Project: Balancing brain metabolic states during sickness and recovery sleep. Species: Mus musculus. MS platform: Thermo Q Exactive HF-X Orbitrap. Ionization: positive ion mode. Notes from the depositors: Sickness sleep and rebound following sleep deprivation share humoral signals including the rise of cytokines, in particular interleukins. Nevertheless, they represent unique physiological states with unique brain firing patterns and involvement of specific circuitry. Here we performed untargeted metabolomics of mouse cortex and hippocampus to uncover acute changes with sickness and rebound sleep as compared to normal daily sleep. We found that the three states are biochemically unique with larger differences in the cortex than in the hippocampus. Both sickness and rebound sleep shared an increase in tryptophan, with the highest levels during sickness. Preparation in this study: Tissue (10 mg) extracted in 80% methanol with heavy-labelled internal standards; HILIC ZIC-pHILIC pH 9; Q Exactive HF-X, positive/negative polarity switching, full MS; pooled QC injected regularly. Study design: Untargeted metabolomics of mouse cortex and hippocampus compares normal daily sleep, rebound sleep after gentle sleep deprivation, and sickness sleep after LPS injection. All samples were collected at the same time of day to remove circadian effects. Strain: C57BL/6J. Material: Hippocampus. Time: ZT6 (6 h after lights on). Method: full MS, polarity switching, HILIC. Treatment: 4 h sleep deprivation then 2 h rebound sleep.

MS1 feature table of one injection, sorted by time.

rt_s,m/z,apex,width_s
84,741.639,8.2e5,4
84,297.082,8.2e5,4
84,796.584,6.5e5,7
84,593.441,6.4e5,10
84,118.296,4.6e5,6
84,219.170,4.1e5,7
85,399.250,5.3e6,9
85,742.635,3.1e6,11
85,490.401,2.9e6,11
85,391.283,1.9e6,11
85,468.344,1.6e6,19
85,371.101,1.4e6,11
85,310.237,8.5e5,8
85,804.552,7.3e5,8
85,419.315,6.1e5,11
87,834.600,5.7e6,10
87,379.284,2.0e6,14
87,570.282,1.8e6,12
87,133.064,1.6e6,8
87,714.604,1.1e6,23
87,84.619,1.1e6,14
87,86.950,1.0e6,14
87,327.328,9.8e5,23
87,403.341,8.0e5,13
87,576.410,7.2e5,13
87,89.617,6.2e5,10
88,98.984,4.3e6,13
88,84.508,3.1e6,12
88,84.509,2.1e6,9
88,854.568,1.7e6,11
88,184.073,1.4e6,9
88,204.105,1.2e6,8
88,424.363,1.2e6,4
88,432.254,1.2e6,7
88,190.144,1.0e6,18
88,488.357,9.7e5,12
88,441.337,9.1e5,17
88,190.146,8.6e5,17
88,84.620,6.8e5,13
88,173.132,6.5e5,16
88,87.062,4.9e5,4
88,112.829,4.3e5,7
89,832.584,5.3e6,12
89,338.341,4.3e6,25
89,345.274,3.0e6,18
89,390.321,2.6e6,12
89,357.299,2.3e6,9
89,265.252,2.2e6,14
89,263.237,1.7e6,17
89,746.605,1.7e6,16
89,249.257,1.6e6,20
89,209.153,1.6e6,9
89,223.063,1.5e6,11
89,123.117,1.4e6,7
89,780.552,1.4e6,14
89,104.062,1.4e6,10
89,95.049,1.3e6,19
89,361.273,1.0e6,20
89,344.221,9.9e5,12
89,145.101,9.0e5,10
89,518.274,8.5e5,17
89,86.951,7.8e5,7
89,814.631,7.8e5,10
89,238.966,6.1e5,9
89,610.183,5.3e5,13
89,813.611,5.3e5,8
89,190.396,4.6e5,12
90,109.101,4.5e6,22
90,348.310,4.2e6,7
90,95.085,4.0e6,20
90,381.297,3.9e6,21
90,71.323,3.9e6,20
90,295.117,3.6e6,11
90,397.200,3.1e6,16
90,734.604,2.7e6,13
90,285.693,2.2e6,10
90,299.257,2.1e6,13
90,103.054,1.8e6,10
90,253.252,1.7e6,11
90,72.043,1.5e6,18
90,373.294,1.4e6,11
90,375.310,1.1e6,21
90,595.613,1.0e6,20
90,125.096,1.0e6,18
90,285.281,9.0e5,17
90,137.132,8.9e5,19
90,532.384,8.6e5,11
90,256.230,8.1e5,13
90,401.341,8.1e5,11
90,415.341,7.0e5,11
90,72.044,6.9e5,13
90,397.271,6.6e5,12
90,85.325,6.3e5,7
90,304.287,6.0e5,8
90,352.320,5.7e5,9
91,331.284,6.0e6,11
91,236.113,5.2e6,12
91,312.326,5.2e6,22
91,103.801,3.8e6,16
91,71.324,2.9e6,20
